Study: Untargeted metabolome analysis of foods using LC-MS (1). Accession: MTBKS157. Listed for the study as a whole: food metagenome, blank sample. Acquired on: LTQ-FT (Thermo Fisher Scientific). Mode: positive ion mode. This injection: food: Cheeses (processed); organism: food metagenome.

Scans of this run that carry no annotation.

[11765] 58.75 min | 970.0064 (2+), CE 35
mz 1940.308 abund 100
mz 1923.875 abund 15
mz 1904.975 abund 42
mz 1855.184 abund 43
mz 1848.107 abund 20
mz 1794.973 abund 18
mz 1448.794 abund 22
mz 1052.382 abund 15
mz 951.587 abund 12
mz 887.505 abund 17

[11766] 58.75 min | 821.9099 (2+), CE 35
mz 1199.416 abund 15
mz 1152.562 abund 69
mz 908.401 abund 87
mz 837.449 abund 81
mz 806.417 abund 100
mz 739.202 abund 45
mz 735.337 abund 83
mz 663.460 abund 15
mz 491.397 abund 27
mz 444.406 abund 10

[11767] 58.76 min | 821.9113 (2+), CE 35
mz 1152.629 abund 26
mz 934.344 abund 8
mz 916.428 abund 8
mz 908.543 abund 100
mz 837.406 abund 57
mz 806.327 abund 58
mz 739.433 abund 38
mz 735.416 abund 46
mz 699.354 abund 6
mz 491.342 abund 14

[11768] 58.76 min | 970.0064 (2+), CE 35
mz 1914.203 abund 100
mz 1912.559 abund 32
mz 1205.700 abund 25
mz 1204.508 abund 21
mz 1134.527 abund 62
mz 1133.604 abund 58
mz 887.602 abund 68
mz 807.524 abund 37
mz 806.453 abund 49
mz 735.319 abund 20

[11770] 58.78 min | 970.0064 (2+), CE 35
mz 1899.307 abund 41
mz 1886.999 abund 41
mz 1874.778 abund 14
mz 1448.551 abund 18
mz 1204.613 abund 36
mz 1133.502 abund 100
mz 1052.508 abund 26
mz 887.463 abund 50
mz 806.480 abund 53
mz 735.321 abund 21

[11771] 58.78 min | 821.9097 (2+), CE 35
mz 1199.325 abund 18
mz 1152.710 abund 38
mz 936.238 abund 18
mz 908.552 abund 100
mz 905.281 abund 20
mz 837.456 abund 65
mz 806.501 abund 92
mz 804.215 abund 25
mz 739.221 abund 20
mz 735.217 abund 58

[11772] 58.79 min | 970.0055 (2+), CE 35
mz 1937.978 abund 100
mz 1927.606 abund 48
mz 1921.859 abund 74
mz 1907.701 abund 42
mz 1903.402 abund 38
mz 1133.344 abund 75
mz 1084.901 abund 22
mz 1078.531 abund 24
mz 887.407 abund 53
mz 806.497 abund 61

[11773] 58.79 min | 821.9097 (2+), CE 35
mz 1199.635 abund 9
mz 1152.598 abund 62
mz 908.519 abund 100
mz 837.507 abund 78
mz 807.152 abund 12
mz 806.404 abund 77
mz 739.310 abund 29
mz 735.350 abund 68
mz 663.435 abund 13
mz 491.246 abund 20

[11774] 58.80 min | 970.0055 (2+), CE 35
mz 1919.902 abund 100
mz 1205.634 abund 24
mz 1204.627 abund 28
mz 1134.489 abund 50
mz 1133.522 abund 62
mz 888.655 abund 21
mz 887.628 abund 61
mz 807.501 abund 23
mz 806.433 abund 56
mz 735.472 abund 26

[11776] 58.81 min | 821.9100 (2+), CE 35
mz 1199.555 abund 7
mz 1152.663 abund 70
mz 908.506 abund 100
mz 837.507 abund 83
mz 806.378 abund 88
mz 739.331 abund 27
mz 738.458 abund 11
mz 735.372 abund 72
mz 663.476 abund 21
mz 491.334 abund 18

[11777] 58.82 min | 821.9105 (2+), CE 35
mz 1152.674 abund 22
mz 1145.385 abund 15
mz 936.279 abund 25
mz 913.225 abund 18
mz 908.804 abund 33
mz 837.446 abund 62
mz 806.455 abund 100
mz 739.400 abund 33
mz 735.478 abund 39
mz 491.311 abund 16

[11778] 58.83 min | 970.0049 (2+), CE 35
mz 1937.400 abund 44
mz 1205.700 abund 50
mz 1204.695 abund 34
mz 1134.600 abund 86
mz 1133.536 abund 92
mz 1053.587 abund 34
mz 887.762 abund 100
mz 807.491 abund 52
mz 806.443 abund 93
mz 735.383 abund 35

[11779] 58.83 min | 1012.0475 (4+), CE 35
mz 1984.074 abund 100
mz 1979.192 abund 78
mz 1945.997 abund 31
mz 1923.748 abund 16
mz 1873.607 abund 90
mz 1855.732 abund 11
mz 1272.916 abund 16
mz 1032.712 abund 15
mz 903.274 abund 11
mz 757.023 abund 11

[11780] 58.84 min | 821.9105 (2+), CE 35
mz 1153.669 abund 50
mz 1152.660 abund 42
mz 909.510 abund 44
mz 908.507 abund 100
mz 838.463 abund 51
mz 837.465 abund 85
mz 807.456 abund 29
mz 806.477 abund 72
mz 739.666 abund 57
mz 735.404 abund 70

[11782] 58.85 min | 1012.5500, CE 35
mz 1001.853 abund 72
mz 1001.189 abund 41
mz 973.251 abund 52
mz 928.848 abund 35
mz 915.494 abund 100
mz 903.234 abund 61
mz 855.079 abund 70
mz 834.227 abund 33
mz 811.083 abund 99
mz 791.155 abund 63

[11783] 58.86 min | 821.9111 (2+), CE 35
mz 1153.605 abund 80
mz 1152.576 abund 58
mz 909.534 abund 45
mz 908.490 abund 100
mz 838.426 abund 73
mz 837.391 abund 78
mz 807.513 abund 68
mz 806.437 abund 92
mz 739.699 abund 50
mz 735.364 abund 55

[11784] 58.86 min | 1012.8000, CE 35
mz 1000.038 abund 100
mz 996.173 abund 71
mz 933.606 abund 92
mz 903.135 abund 85
mz 867.263 abund 83
mz 864.626 abund 58
mz 849.056 abund 66
mz 816.240 abund 57
mz 653.376 abund 48
mz 634.972 abund 49

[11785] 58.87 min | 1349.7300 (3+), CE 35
mz 1983.483 abund 31
mz 1981.539 abund 93
mz 1980.531 abund 20
mz 1959.425 abund 100
mz 1936.396 abund 46
mz 1933.693 abund 36
mz 1918.237 abund 19
mz 1860.765 abund 21
mz 1797.211 abund 21
mz 1032.623 abund 30

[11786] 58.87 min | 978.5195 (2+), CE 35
mz 1954.433 abund 18
mz 1939.336 abund 16
mz 1935.061 abund 31
mz 1918.756 abund 100
mz 1908.099 abund 14
mz 1876.855 abund 15
mz 1322.885 abund 14
mz 1115.366 abund 16
mz 894.946 abund 18
mz 800.613 abund 17

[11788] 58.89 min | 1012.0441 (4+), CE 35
mz 1998.139 abund 20
mz 1984.392 abund 100
mz 1982.946 abund 4
mz 1967.530 abund 28
mz 1945.113 abund 13
mz 1923.592 abund 5
mz 1918.128 abund 19
mz 1862.557 abund 5
mz 1507.155 abund 4
mz 1032.519 abund 5

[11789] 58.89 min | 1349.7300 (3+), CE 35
mz 1992.328 abund 76
mz 1963.729 abund 82
mz 1960.997 abund 44
mz 1911.175 abund 60
mz 1878.736 abund 63
mz 1797.348 abund 47
mz 1675.672 abund 46
mz 1512.789 abund 66
mz 1507.722 abund 65
mz 1032.703 abund 100

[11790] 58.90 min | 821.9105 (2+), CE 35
mz 1153.615 abund 65
mz 1152.642 abund 46
mz 909.656 abund 75
mz 908.540 abund 100
mz 838.476 abund 51
mz 837.453 abund 81
mz 807.537 abund 55
mz 806.455 abund 72
mz 739.756 abund 62
mz 735.337 abund 63

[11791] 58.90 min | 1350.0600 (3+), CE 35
mz 1957.441 abund 31
mz 1954.542 abund 38
mz 1937.951 abund 55
mz 1929.765 abund 61
mz 1797.828 abund 54
mz 1512.777 abund 42
mz 1507.905 abund 100
mz 1507.156 abund 36
mz 1273.208 abund 30
mz 1032.563 abund 96

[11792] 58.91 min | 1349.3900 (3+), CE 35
mz 1994.484 abund 11
mz 1975.504 abund 12
mz 1974.231 abund 21
mz 1966.676 abund 12
mz 1957.156 abund 100
mz 1675.941 abund 11
mz 1614.770 abund 11
mz 1512.761 abund 10
mz 1507.287 abund 15
mz 1032.614 abund 18

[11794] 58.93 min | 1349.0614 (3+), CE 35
mz 1997.294 abund 98
mz 1995.180 abund 44
mz 1966.504 abund 29
mz 1893.398 abund 100
mz 1797.255 abund 38
mz 1675.854 abund 28
mz 1512.823 abund 23
mz 1507.435 abund 51
mz 1281.171 abund 22
mz 1032.680 abund 60

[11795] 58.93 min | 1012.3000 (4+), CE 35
mz 1990.125 abund 19
mz 1968.328 abund 60
mz 1966.110 abund 35
mz 1954.902 abund 34
mz 1952.303 abund 31
mz 1942.631 abund 69
mz 1937.875 abund 20
mz 1925.290 abund 100
mz 1920.613 abund 17
mz 1894.111 abund 11

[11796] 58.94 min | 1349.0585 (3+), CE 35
mz 1990.147 abund 39
mz 1976.088 abund 24
mz 1959.859 abund 46
mz 1841.575 abund 23
mz 1675.864 abund 34
mz 1512.725 abund 25
mz 1507.573 abund 100
mz 1272.757 abund 37
mz 1033.624 abund 26
mz 1032.760 abund 45

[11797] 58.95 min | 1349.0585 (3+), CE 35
mz 1997.799 abund 16
mz 1975.932 abund 24
mz 1974.956 abund 100
mz 1958.598 abund 15
mz 1952.339 abund 15
mz 1512.776 abund 11
mz 1507.443 abund 14
mz 1183.474 abund 12
mz 1032.619 abund 16
mz 1031.552 abund 14

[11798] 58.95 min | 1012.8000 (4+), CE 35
mz 1991.714 abund 100
mz 1990.831 abund 21
mz 1986.486 abund 73
mz 1984.208 abund 24
mz 1981.341 abund 58
mz 1922.491 abund 39
mz 1860.852 abund 24
mz 1272.949 abund 46
mz 1032.595 abund 26
mz 838.390 abund 21

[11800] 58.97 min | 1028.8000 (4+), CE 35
mz 1997.748 abund 14
mz 1986.283 abund 50
mz 1985.252 abund 22
mz 1984.187 abund 20
mz 1968.389 abund 21
mz 1964.984 abund 100
mz 1963.949 abund 17
mz 1959.452 abund 58
mz 1869.536 abund 57
mz 1858.320 abund 17

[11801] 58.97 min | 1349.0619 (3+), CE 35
mz 1997.225 abund 52
mz 1948.533 abund 100
mz 1938.372 abund 61
mz 1936.147 abund 45
mz 1826.394 abund 86
mz 1513.863 abund 38
mz 1512.651 abund 38
mz 1507.506 abund 90
mz 1032.740 abund 63
mz 1032.046 abund 36

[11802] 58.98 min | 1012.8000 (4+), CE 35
mz 1999.067 abund 12
mz 1998.350 abund 12
mz 1985.986 abund 11
mz 1959.603 abund 37
mz 1946.104 abund 13
mz 1944.255 abund 20
mz 1942.082 abund 22
mz 1934.855 abund 100
mz 1878.340 abund 15
mz 1843.364 abund 42

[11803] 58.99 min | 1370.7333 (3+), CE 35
mz 1997.232 abund 31
mz 1989.318 abund 21
mz 1985.492 abund 44
mz 1935.935 abund 20
mz 1903.834 abund 56
mz 1889.452 abund 57
mz 1868.071 abund 22
mz 1846.108 abund 100
mz 1356.218 abund 19
mz 1223.716 abund 24

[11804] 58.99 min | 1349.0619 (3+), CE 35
mz 1998.013 abund 100
mz 1989.094 abund 18
mz 1984.035 abund 20
mz 1962.433 abund 48
mz 1957.043 abund 25
mz 1946.678 abund 59
mz 1916.199 abund 41
mz 1183.524 abund 20
mz 1102.518 abund 23
mz 1031.490 abund 28

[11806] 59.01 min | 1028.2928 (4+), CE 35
mz 1996.982 abund 8
mz 1995.722 abund 15
mz 1979.446 abund 68
mz 1968.934 abund 16
mz 1967.291 abund 100
mz 1945.087 abund 40
mz 1940.784 abund 63
mz 1936.520 abund 6
mz 1863.990 abund 7
mz 1832.180 abund 11

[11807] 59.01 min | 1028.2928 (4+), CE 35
mz 1999.828 abund 15
mz 1990.628 abund 18
mz 1989.696 abund 28
mz 1974.957 abund 19
mz 1967.308 abund 15
mz 1966.154 abund 100
mz 1963.087 abund 21
mz 1951.659 abund 13
mz 1943.166 abund 13
mz 1890.453 abund 10

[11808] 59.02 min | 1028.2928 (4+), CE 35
mz 1996.585 abund 42
mz 1989.828 abund 38
mz 1977.366 abund 74
mz 1974.848 abund 23
mz 1970.065 abund 37
mz 1956.619 abund 49
mz 1934.019 abund 100
mz 1927.476 abund 52
mz 1850.832 abund 16
mz 1841.411 abund 16

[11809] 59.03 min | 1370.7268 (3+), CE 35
mz 1999.688 abund 37
mz 1997.464 abund 89
mz 1996.337 abund 72
mz 1984.349 abund 92
mz 1974.342 abund 43
mz 1972.032 abund 50
mz 1969.540 abund 36
mz 1966.380 abund 77
mz 1919.699 abund 54
mz 1908.778 abund 100

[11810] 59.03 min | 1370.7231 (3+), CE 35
mz 1999.563 abund 11
mz 1997.586 abund 7
mz 1985.403 abund 74
mz 1983.688 abund 100
mz 1972.024 abund 5
mz 1963.847 abund 32
mz 1959.579 abund 36
mz 1950.001 abund 12
mz 1860.942 abund 12
mz 1853.820 abund 10

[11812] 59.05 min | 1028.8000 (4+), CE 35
mz 1997.873 abund 80
mz 1986.939 abund 72
mz 1959.467 abund 49
mz 1951.018 abund 30
mz 1942.561 abund 61
mz 1939.678 abund 38
mz 1893.928 abund 100
mz 1877.343 abund 46
mz 1874.344 abund 46
mz 1812.716 abund 76

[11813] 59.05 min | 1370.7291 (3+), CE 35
mz 1992.953 abund 26
mz 1982.341 abund 100
mz 1980.167 abund 13
mz 1973.467 abund 35
mz 1962.477 abund 78
mz 1951.014 abund 24
mz 1947.251 abund 9
mz 1913.482 abund 10
mz 1870.287 abund 8
mz 1810.613 abund 7

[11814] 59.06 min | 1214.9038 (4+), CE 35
mz 1998.484 abund 25
mz 1996.124 abund 59
mz 1990.994 abund 100
mz 1961.342 abund 22
mz 1960.486 abund 63
mz 1949.298 abund 46
mz 1769.724 abund 12
mz 1091.600 abund 17
mz 1058.568 abund 17
mz 1056.257 abund 20

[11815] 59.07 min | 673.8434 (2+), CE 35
mz 1181.535 abund 65
mz 1034.584 abund 95
mz 1029.534 abund 71
mz 887.573 abund 76
mz 788.338 abund 30
mz 785.424 abund 100
mz 591.300 abund 32
mz 562.329 abund 94
mz 559.291 abund 21
mz 318.059 abund 22

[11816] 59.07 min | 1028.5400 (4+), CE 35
mz 1999.135 abund 7
mz 1988.479 abund 16
mz 1982.302 abund 8
mz 1980.669 abund 7
mz 1975.791 abund 23
mz 1974.066 abund 8
mz 1959.121 abund 29
mz 1947.096 abund 100
mz 1904.528 abund 8
mz 1883.203 abund 39

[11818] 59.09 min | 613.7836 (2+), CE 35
mz 1061.290 abund 100
mz 905.518 abund 33
mz 806.550 abund 67
mz 795.535 abund 9
mz 735.482 abund 50
mz 531.135 abund 18
mz 492.108 abund 28
mz 421.035 abund 24
mz 403.176 abund 6
mz 322.021 abund 21

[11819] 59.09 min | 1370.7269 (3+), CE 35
mz 1986.577 abund 10
mz 1985.376 abund 13
mz 1976.169 abund 13
mz 1970.587 abund 8
mz 1967.464 abund 26
mz 1966.781 abund 6
mz 1954.747 abund 46
mz 1950.287 abund 26
mz 1946.569 abund 100
mz 1915.789 abund 52

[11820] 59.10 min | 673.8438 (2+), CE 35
mz 1181.529 abund 61
mz 1034.509 abund 100
mz 1029.513 abund 60
mz 887.615 abund 34
mz 788.432 abund 36
mz 785.426 abund 92
mz 591.401 abund 27
mz 562.360 abund 69
mz 460.347 abund 16
mz 313.289 abund 15

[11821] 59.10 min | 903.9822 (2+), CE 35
mz 1795.865 abund 8
mz 1316.899 abund 44
mz 1073.812 abund 11
mz 1072.673 abund 99
mz 1001.590 abund 100
mz 875.616 abund 7
mz 821.498 abund 30
mz 806.465 abund 78
mz 735.434 abund 52
mz 491.388 abund 17

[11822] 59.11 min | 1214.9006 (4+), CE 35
mz 1985.575 abund 46
mz 1983.462 abund 53
mz 1977.400 abund 84
mz 1969.080 abund 100
mz 1964.006 abund 53
mz 1944.888 abund 98
mz 1934.510 abund 52
mz 1916.450 abund 33
mz 1873.825 abund 63
mz 1092.466 abund 33

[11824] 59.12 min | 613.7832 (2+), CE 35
mz 1061.286 abund 100
mz 905.470 abund 30
mz 806.455 abund 100
mz 735.438 abund 69
mz 570.342 abund 12
mz 531.018 abund 10
mz 492.219 abund 43
mz 491.597 abund 23
mz 421.115 abund 48
mz 322.059 abund 25

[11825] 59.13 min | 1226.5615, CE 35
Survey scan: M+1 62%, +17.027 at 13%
mz 1208.271 abund 25
mz 1205.264 abund 50
mz 1195.331 abund 100
mz 1159.542 abund 34
mz 1094.952 abund 15
mz 1093.034 abund 24
mz 1081.436 abund 78
mz 1055.505 abund 67
mz 1009.738 abund 19
mz 900.798 abund 13

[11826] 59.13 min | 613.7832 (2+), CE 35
mz 1062.462 abund 16
mz 1061.260 abund 78
mz 905.399 abund 25
mz 807.508 abund 15
mz 806.427 abund 100
mz 736.389 abund 17
mz 735.403 abund 65
mz 492.171 abund 50
mz 421.064 abund 56
mz 322.030 abund 29

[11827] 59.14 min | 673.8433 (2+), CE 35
mz 1181.544 abund 60
mz 1034.521 abund 75
mz 1029.519 abund 56
mz 887.548 abund 50
mz 788.386 abund 27
mz 785.387 abund 100
mz 591.331 abund 29
mz 562.375 abund 84
mz 559.250 abund 14
mz 460.042 abund 17

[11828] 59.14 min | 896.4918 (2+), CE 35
mz 1788.911 abund 24
mz 1319.545 abund 100
mz 1032.580 abund 40
mz 985.914 abund 27
mz 947.682 abund 15
mz 781.443 abund 23
mz 752.810 abund 31
mz 744.405 abund 17
mz 572.414 abund 24
mz 473.389 abund 63

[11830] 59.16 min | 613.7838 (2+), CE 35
mz 1061.320 abund 76
mz 905.322 abund 25
mz 806.463 abund 100
mz 735.394 abund 68
mz 641.463 abund 8
mz 492.258 abund 45
mz 491.410 abund 9
mz 421.128 abund 43
mz 392.828 abund 8
mz 321.963 abund 30

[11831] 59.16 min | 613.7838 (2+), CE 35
mz 1061.278 abund 84
mz 905.333 abund 28
mz 806.433 abund 100
mz 735.406 abund 64
mz 570.405 abund 9
mz 531.211 abund 18
mz 492.157 abund 43
mz 491.480 abund 10
mz 421.088 abund 50
mz 322.039 abund 29

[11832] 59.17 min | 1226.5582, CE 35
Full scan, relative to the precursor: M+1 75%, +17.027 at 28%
mz 1176.554 abund 69
mz 1161.867 abund 30
mz 1138.919 abund 92
mz 1130.693 abund 82
mz 1113.385 abund 100
mz 1070.221 abund 75
mz 1055.907 abund 29
mz 1052.792 abund 74
mz 823.315 abund 31
mz 396.028 abund 37

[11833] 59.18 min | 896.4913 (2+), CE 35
mz 1784.867 abund 12
mz 1782.640 abund 13
mz 1765.255 abund 100
mz 1738.217 abund 14
mz 1319.426 abund 26
mz 1303.970 abund 16
mz 1032.613 abund 17
mz 867.791 abund 15
mz 680.948 abund 14
mz 473.373 abund 16

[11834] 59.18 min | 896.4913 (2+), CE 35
mz 1319.475 abund 100
mz 1301.449 abund 7
mz 1220.597 abund 11
mz 1197.483 abund 6
mz 1032.474 abund 37
mz 925.264 abund 8
mz 752.872 abund 19
mz 698.439 abund 8
mz 687.296 abund 10
mz 473.359 abund 68

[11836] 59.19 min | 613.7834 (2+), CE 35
mz 1062.303 abund 20
mz 1061.263 abund 70
mz 905.418 abund 31
mz 806.423 abund 100
mz 736.413 abund 19
mz 735.437 abund 63
mz 492.159 abund 46
mz 491.544 abund 20
mz 421.074 abund 54
mz 322.081 abund 29

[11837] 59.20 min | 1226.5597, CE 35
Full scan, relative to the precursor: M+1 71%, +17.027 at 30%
mz 1202.185 abund 83
mz 1199.992 abund 100
mz 1182.765 abund 24
mz 1163.555 abund 35
mz 1151.994 abund 23
mz 1115.151 abund 8
mz 1050.040 abund 18
mz 809.748 abund 57
mz 686.485 abund 22

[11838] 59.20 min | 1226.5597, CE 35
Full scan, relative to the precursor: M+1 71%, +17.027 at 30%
mz 1140.581 abund 52
mz 1128.720 abund 27
mz 1066.882 abund 33
mz 1061.070 abund 33
mz 1053.083 abund 23
mz 992.516 abund 65
mz 905.219 abund 21
mz 841.976 abund 20
mz 735.498 abund 100
mz 491.403 abund 71

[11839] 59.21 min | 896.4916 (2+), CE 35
mz 1319.519 abund 100
mz 1301.733 abund 7
mz 1220.591 abund 15
mz 1211.345 abund 5
mz 1032.642 abund 46
mz 830.978 abund 14
mz 781.608 abund 8
mz 752.935 abund 34
mz 572.355 abund 8
mz 473.322 abund 62

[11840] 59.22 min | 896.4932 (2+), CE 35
mz 1096.526 abund 32
mz 1042.835 abund 64
mz 970.908 abund 100
mz 964.279 abund 48
mz 850.320 abund 31
mz 784.690 abund 34
mz 698.750 abund 51
mz 579.588 abund 51
mz 473.559 abund 63
mz 341.702 abund 31

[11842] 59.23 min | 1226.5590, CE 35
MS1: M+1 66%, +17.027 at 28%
mz 1173.776 abund 21
mz 1143.413 abund 30
mz 1060.996 abund 100
mz 1058.428 abund 16
mz 1053.306 abund 17
mz 1035.183 abund 14
mz 962.219 abund 24
mz 806.428 abund 15
mz 736.218 abund 21
mz 735.440 abund 81

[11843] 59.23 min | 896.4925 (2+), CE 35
mz 1214.459 abund 92
mz 1090.914 abund 100
mz 1055.320 abund 85
mz 1032.749 abund 77
mz 1019.828 abund 88
mz 869.628 abund 66
mz 823.291 abund 67
mz 784.630 abund 95
mz 781.802 abund 57
mz 752.972 abund 90

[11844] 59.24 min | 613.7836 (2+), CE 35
mz 1062.283 abund 54
mz 1061.260 abund 83
mz 905.511 abund 29
mz 807.535 abund 44
mz 806.421 abund 100
mz 736.337 abund 34
mz 735.357 abund 74
mz 492.176 abund 68
mz 421.055 abund 58
mz 322.048 abund 31

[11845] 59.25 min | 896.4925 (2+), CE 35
mz 1320.348 abund 100
mz 1319.516 abund 57
mz 1220.981 abund 21
mz 1033.618 abund 30
mz 1032.685 abund 31
mz 939.263 abund 13
mz 753.135 abund 23
mz 707.317 abund 15
mz 474.459 abund 46
mz 473.321 abund 59

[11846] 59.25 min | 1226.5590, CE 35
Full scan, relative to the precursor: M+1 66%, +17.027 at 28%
mz 1210.741 abund 93
mz 1170.460 abund 100
mz 1152.241 abund 70
mz 1141.761 abund 47
mz 1130.634 abund 20
mz 1057.735 abund 39
mz 996.310 abund 24
mz 761.383 abund 16
mz 573.303 abund 10
mz 398.854 abund 20

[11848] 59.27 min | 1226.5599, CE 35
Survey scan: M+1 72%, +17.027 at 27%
mz 806.489 abund 100
mz 798.623 abund 16
mz 623.560 abund 20
mz 342.359 abund 23

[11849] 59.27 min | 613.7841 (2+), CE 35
mz 1062.293 abund 42
mz 1061.297 abund 77
mz 905.381 abund 31
mz 807.444 abund 44
mz 806.416 abund 100
mz 736.373 abund 30
mz 735.394 abund 64
mz 492.207 abund 65
mz 421.085 abund 52
mz 322.017 abund 32

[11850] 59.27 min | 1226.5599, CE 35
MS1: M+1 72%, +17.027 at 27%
mz 1211.688 abund 21
mz 1202.821 abund 46
mz 1185.869 abund 28
mz 1179.661 abund 73
mz 1145.467 abund 24
mz 1088.127 abund 100
mz 1054.524 abund 24
mz 491.335 abund 28
mz 402.800 abund 75
mz 345.054 abund 18

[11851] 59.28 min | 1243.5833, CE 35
mz 1225.536 abund 16
mz 1213.805 abund 100
mz 1186.183 abund 82
mz 1153.378 abund 20
mz 1032.603 abund 35
mz 954.417 abund 30
mz 940.703 abund 13
mz 880.470 abund 25
mz 781.654 abund 16
mz 462.463 abund 12

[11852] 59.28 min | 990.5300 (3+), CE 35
mz 1999.811 abund 19
mz 1994.586 abund 67
mz 1976.139 abund 17
mz 1975.470 abund 17
mz 1966.989 abund 34
mz 1964.980 abund 14
mz 1955.902 abund 100
mz 1953.563 abund 28
mz 1934.269 abund 13
mz 1919.136 abund 17

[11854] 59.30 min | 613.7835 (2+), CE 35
mz 1062.326 abund 77
mz 1061.278 abund 100
mz 807.529 abund 75
mz 806.427 abund 100
mz 736.425 abund 56
mz 735.410 abund 90
mz 531.401 abund 32
mz 492.160 abund 91
mz 421.086 abund 71
mz 321.993 abund 35

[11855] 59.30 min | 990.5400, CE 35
mz 951.731 abund 17
mz 951.036 abund 100
mz 941.120 abund 19
mz 909.450 abund 22
mz 903.034 abund 10
mz 898.745 abund 18
mz 859.725 abund 9
mz 731.067 abund 11
mz 672.501 abund 9
mz 517.918 abund 7

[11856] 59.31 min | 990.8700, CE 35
mz 976.456 abund 8
mz 975.199 abund 7
mz 951.307 abund 100
mz 941.159 abund 11
mz 909.324 abund 11
mz 898.671 abund 12
mz 882.492 abund 7
mz 731.244 abund 11
mz 576.528 abund 17
mz 441.354 abund 7

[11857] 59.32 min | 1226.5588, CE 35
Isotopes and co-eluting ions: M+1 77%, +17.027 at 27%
mz 1167.734 abund 41
mz 1062.787 abund 65
mz 1048.080 abund 96
mz 949.983 abund 38
mz 838.761 abund 59
mz 807.300 abund 75
mz 736.618 abund 53
mz 714.527 abund 82
mz 627.166 abund 100
mz 445.668 abund 42

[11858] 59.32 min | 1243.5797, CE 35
mz 1221.446 abund 55
mz 1197.264 abund 92
mz 1194.947 abund 77
mz 1165.920 abund 100
mz 1059.642 abund 80
mz 864.678 abund 61
mz 818.602 abund 58
mz 805.412 abund 54
mz 720.030 abund 81
mz 462.107 abund 88

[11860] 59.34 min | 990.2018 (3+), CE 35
mz 1998.026 abund 14
mz 1994.221 abund 16
mz 1986.037 abund 100
mz 1983.993 abund 57
mz 1968.517 abund 71
mz 1964.761 abund 14
mz 1942.024 abund 48
mz 1923.394 abund 14
mz 1369.664 abund 19
mz 951.136 abund 20

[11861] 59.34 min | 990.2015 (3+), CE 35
mz 1508.604 abund 26
mz 1370.290 abund 21
mz 1369.612 abund 31
mz 1264.940 abund 23
mz 1251.424 abund 24
mz 1088.297 abund 22
mz 951.269 abund 100
mz 937.846 abund 14
mz 909.379 abund 14
mz 898.574 abund 15

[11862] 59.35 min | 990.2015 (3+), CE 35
mz 1996.812 abund 100
mz 1995.732 abund 7
mz 1984.851 abund 14
mz 1962.021 abund 17
mz 1954.196 abund 9
mz 1868.249 abund 10
mz 1866.199 abund 24
mz 1370.311 abund 16
mz 951.546 abund 34
mz 938.430 abund 6

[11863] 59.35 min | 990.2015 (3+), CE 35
mz 1992.327 abund 23
mz 1982.133 abund 100
mz 1960.272 abund 32
mz 1945.098 abund 29
mz 1939.645 abund 17
mz 1893.484 abund 21
mz 1874.208 abund 18
mz 1864.660 abund 34
mz 967.819 abund 19
mz 951.106 abund 17

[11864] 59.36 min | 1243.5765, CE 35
mz 1226.788 abund 28
mz 1224.557 abund 18
mz 1206.661 abund 100
mz 1184.614 abund 95
mz 1078.587 abund 48
mz 1076.289 abund 26
mz 1056.640 abund 44
mz 745.680 abund 18
mz 736.693 abund 22
mz 685.106 abund 38

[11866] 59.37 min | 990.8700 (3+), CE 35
mz 1993.834 abund 100
mz 1988.726 abund 76
mz 1936.011 abund 23
mz 1907.958 abund 14
mz 1906.151 abund 29
mz 1883.174 abund 11
mz 1508.532 abund 12
mz 1369.743 abund 23
mz 1265.028 abund 11
mz 951.303 abund 48

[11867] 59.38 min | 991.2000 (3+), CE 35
mz 1993.615 abund 16
mz 1949.272 abund 26
mz 1936.933 abund 27
mz 1370.047 abund 39
mz 1264.903 abund 30
mz 1251.381 abund 16
mz 1088.369 abund 18
mz 951.405 abund 100
mz 941.704 abund 16
mz 909.632 abund 14

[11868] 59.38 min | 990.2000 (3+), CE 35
mz 1988.123 abund 14
mz 1986.967 abund 100
mz 1985.821 abund 46
mz 1983.981 abund 13
mz 1980.662 abund 53
mz 1952.643 abund 18
mz 1949.234 abund 18
mz 1941.359 abund 17
mz 1904.988 abund 38
mz 1888.600 abund 19

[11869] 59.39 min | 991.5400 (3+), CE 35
mz 1980.514 abund 26
mz 1977.841 abund 19
mz 1976.548 abund 9
mz 1940.589 abund 9
mz 1370.418 abund 41
mz 1265.187 abund 32
mz 1252.482 abund 10
mz 1088.338 abund 18
mz 951.723 abund 100
mz 795.868 abund 9

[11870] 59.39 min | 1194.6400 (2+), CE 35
mz 1998.057 abund 5
mz 1997.250 abund 34
mz 1996.311 abund 100
mz 1988.693 abund 11
mz 1987.974 abund 57
mz 1972.029 abund 8
mz 1966.236 abund 8
mz 1957.501 abund 6
mz 1943.318 abund 15
mz 1819.517 abund 19

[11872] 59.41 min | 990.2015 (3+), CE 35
mz 1995.023 abund 40
mz 1984.393 abund 29
mz 1979.368 abund 25
mz 1978.328 abund 47
mz 1975.463 abund 100
mz 1967.379 abund 75
mz 1957.777 abund 75
mz 1949.779 abund 39
mz 1924.097 abund 28
mz 1912.685 abund 20

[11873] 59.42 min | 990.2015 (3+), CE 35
mz 1987.959 abund 17
mz 1980.216 abund 18
mz 1369.979 abund 59
mz 1265.510 abund 17
mz 1264.741 abund 31
mz 1251.330 abund 20
mz 1088.447 abund 17
mz 951.377 abund 100
mz 941.221 abund 21
mz 938.062 abund 17

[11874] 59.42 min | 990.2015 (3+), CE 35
mz 1997.189 abund 43
mz 1969.716 abund 14
mz 1967.172 abund 17
mz 1920.182 abund 27
mz 1370.281 abund 56
mz 1265.515 abund 12
mz 1264.811 abund 12
mz 1088.315 abund 15
mz 951.674 abund 100
mz 941.871 abund 16

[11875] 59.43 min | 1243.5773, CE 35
mz 1215.583 abund 39
mz 1187.165 abund 100
mz 1179.791 abund 16
mz 1153.800 abund 21
mz 1151.002 abund 51
mz 1097.487 abund 32
mz 1050.658 abund 30
mz 847.428 abund 59
mz 691.893 abund 18
mz 334.020 abund 25

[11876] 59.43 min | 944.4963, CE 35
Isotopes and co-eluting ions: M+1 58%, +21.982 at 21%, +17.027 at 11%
mz 925.235 abund 36
mz 912.837 abund 100
mz 852.572 abund 43
mz 813.468 abund 38
mz 796.645 abund 50
mz 787.622 abund 56
mz 751.612 abund 54
mz 743.219 abund 39
mz 471.260 abund 43
mz 468.411 abund 54

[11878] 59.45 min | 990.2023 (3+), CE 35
mz 1509.458 abund 13
mz 1370.410 abund 56
mz 1265.604 abund 16
mz 1264.906 abund 12
mz 1252.411 abund 14
mz 1251.354 abund 14
mz 951.674 abund 100
mz 941.380 abund 18
mz 938.318 abund 11
mz 731.257 abund 12

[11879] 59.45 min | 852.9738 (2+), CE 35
mz 1440.800 abund 15
mz 1214.677 abund 21
mz 1052.529 abund 17
mz 970.662 abund 89
mz 899.501 abund 78
mz 806.484 abund 53
mz 770.324 abund 100
mz 735.414 abund 49
mz 653.528 abund 15
mz 491.308 abund 13

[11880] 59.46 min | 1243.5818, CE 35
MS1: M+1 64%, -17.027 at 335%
mz 1226.217 abund 100
mz 1222.238 abund 33
mz 1214.861 abund 62
mz 1069.725 abund 53
mz 1013.441 abund 26
mz 1003.510 abund 60
mz 995.850 abund 26
mz 810.430 abund 41
mz 664.518 abund 41
mz 562.270 abund 27

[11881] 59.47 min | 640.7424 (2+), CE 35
mz 1116.542 abund 31
mz 1115.426 abund 100
mz 790.360 abund 40
mz 631.756 abund 48
mz 618.226 abund 70
mz 596.169 abund 27
mz 558.263 abund 56
mz 553.887 abund 30
mz 544.269 abund 76
mz 491.301 abund 30

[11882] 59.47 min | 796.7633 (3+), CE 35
mz 1999.529 abund 100
mz 1998.167 abund 26
mz 1974.939 abund 14
mz 1965.927 abund 27
mz 1955.228 abund 19
mz 1942.873 abund 13
mz 1905.271 abund 58
mz 1901.328 abund 17
mz 1112.382 abund 15
mz 747.174 abund 19

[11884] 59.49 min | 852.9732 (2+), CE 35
mz 1440.710 abund 10
mz 1214.707 abund 23
mz 1052.503 abund 13
mz 970.590 abund 43
mz 900.642 abund 11
mz 899.544 abund 80
mz 806.367 abund 36
mz 770.449 abund 100
mz 735.383 abund 40
mz 653.405 abund 15

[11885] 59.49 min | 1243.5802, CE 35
mz 1226.553 abund 52
mz 1186.491 abund 48
mz 1178.253 abund 49
mz 1131.697 abund 100
mz 1078.588 abund 31
mz 1047.084 abund 76
mz 1020.501 abund 45
mz 908.122 abund 52
mz 847.399 abund 30
mz 813.227 abund 90

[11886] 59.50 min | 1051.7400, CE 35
mz 1024.264 abund 53
mz 968.066 abund 76
mz 952.860 abund 100
mz 782.603 abund 58
mz 779.324 abund 63
mz 778.420 abund 84
mz 736.381 abund 55
mz 580.607 abund 79
mz 550.375 abund 58
mz 471.072 abund 97

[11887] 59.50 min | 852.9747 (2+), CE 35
mz 1623.581 abund 100
mz 1052.415 abund 25
mz 1048.255 abund 31
mz 989.651 abund 23
mz 970.741 abund 36
mz 914.654 abund 24
mz 899.712 abund 26
mz 835.693 abund 37
mz 834.620 abund 32
mz 806.527 abund 27

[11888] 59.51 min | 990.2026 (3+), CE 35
mz 1997.652 abund 6
mz 1995.896 abund 6
mz 1985.269 abund 100
mz 1966.765 abund 12
mz 1959.425 abund 6
mz 1933.591 abund 18
mz 1371.263 abund 9
mz 1370.535 abund 9
mz 952.151 abund 32
mz 910.273 abund 5

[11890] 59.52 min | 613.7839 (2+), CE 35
mz 1061.373 abund 100
mz 905.489 abund 24
mz 806.452 abund 98
mz 735.433 abund 95
mz 570.389 abund 12
mz 531.311 abund 17
mz 492.274 abund 77
mz 491.421 abund 11
mz 421.091 abund 47
mz 322.008 abund 20

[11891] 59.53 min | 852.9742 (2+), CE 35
mz 1214.664 abund 37
mz 1034.017 abund 10
mz 970.519 abund 74
mz 951.120 abund 12
mz 905.535 abund 14
mz 899.628 abund 75
mz 806.447 abund 88
mz 770.345 abund 100
mz 735.420 abund 46
mz 491.189 abund 13

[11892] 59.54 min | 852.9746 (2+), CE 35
mz 1257.834 abund 14
mz 1102.948 abund 13
mz 970.372 abund 25
mz 899.641 abund 100
mz 834.961 abund 11
mz 822.549 abund 25
mz 806.385 abund 76
mz 800.521 abund 13
mz 770.395 abund 56
mz 644.300 abund 16

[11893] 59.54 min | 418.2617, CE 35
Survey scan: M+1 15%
mz 400.344 abund 100
mz 369.315 abund 11
mz 351.339 abund 12

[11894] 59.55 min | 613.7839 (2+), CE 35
mz 1063.264 abund 77
mz 1062.354 abund 66
mz 808.528 abund 79
mz 807.485 abund 98
mz 806.550 abund 36
mz 736.454 abund 100
mz 735.400 abund 54
mz 493.174 abund 58
mz 492.181 abund 61
mz 421.018 abund 34

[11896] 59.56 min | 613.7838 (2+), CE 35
mz 1061.395 abund 80
mz 905.519 abund 17
mz 806.384 abund 90
mz 735.409 abund 100
mz 570.366 abund 13
mz 531.353 abund 20
mz 492.131 abund 66
mz 491.491 abund 8
mz 421.106 abund 43
mz 322.116 abund 22

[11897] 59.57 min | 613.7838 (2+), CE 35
mz 1062.365 abund 17
mz 1061.276 abund 96
mz 905.518 abund 26
mz 806.426 abund 93
mz 736.360 abund 19
mz 735.385 abund 92
mz 531.222 abund 25
mz 492.064 abund 100
mz 421.038 abund 61
mz 322.051 abund 22

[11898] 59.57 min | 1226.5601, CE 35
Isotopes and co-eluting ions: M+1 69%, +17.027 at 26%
mz 1192.614 abund 31
mz 1168.505 abund 17
mz 1116.318 abund 58
mz 1081.529 abund 75
mz 1052.563 abund 20
mz 1007.872 abund 100
mz 936.073 abund 44
mz 881.512 abund 65
mz 719.029 abund 20
mz 473.113 abund 17

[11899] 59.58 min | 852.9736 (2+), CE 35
mz 995.941 abund 90
mz 970.614 abund 51
mz 909.937 abund 64
mz 905.887 abund 43
mz 899.538 abund 100
mz 806.570 abund 72
mz 770.061 abund 41
mz 765.628 abund 82
mz 756.146 abund 55
mz 735.531 abund 84

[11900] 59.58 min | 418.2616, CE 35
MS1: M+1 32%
mz 403.072 abund 8
mz 400.349 abund 100
mz 383.440 abund 3
mz 380.935 abund 10
mz 369.156 abund 4
mz 338.104 abund 6
mz 337.334 abund 4
mz 200.928 abund 4

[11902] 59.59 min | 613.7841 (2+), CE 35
mz 1061.284 abund 100
mz 905.436 abund 17
mz 806.513 abund 100
mz 735.432 abund 93
mz 570.343 abund 10
mz 531.177 abund 18
mz 492.245 abund 60
mz 491.532 abund 14
mz 421.170 abund 44
mz 322.001 abund 20

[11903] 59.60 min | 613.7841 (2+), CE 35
mz 1062.420 abund 23
mz 1061.317 abund 95
mz 905.480 abund 25
mz 806.441 abund 85
mz 736.441 abund 25
mz 735.450 abund 100
mz 492.313 abund 76
mz 491.685 abund 25
mz 421.145 abund 38
mz 322.069 abund 32

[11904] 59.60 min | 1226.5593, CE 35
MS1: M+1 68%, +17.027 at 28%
mz 1114.536 abund 100
mz 1035.874 abund 81
mz 1021.110 abund 23
mz 978.497 abund 30
mz 958.806 abund 29
mz 884.044 abund 29
mz 864.809 abund 61
mz 649.491 abund 15
mz 613.394 abund 19
mz 520.133 abund 29

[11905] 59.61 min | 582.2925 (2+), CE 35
mz 998.311 abund 83
mz 899.380 abund 28
mz 806.460 abund 34
mz 735.376 abund 100
mz 673.297 abund 22
mz 570.363 abund 9
mz 499.772 abund 16
mz 491.356 abund 15
mz 429.185 abund 62
mz 358.154 abund 20
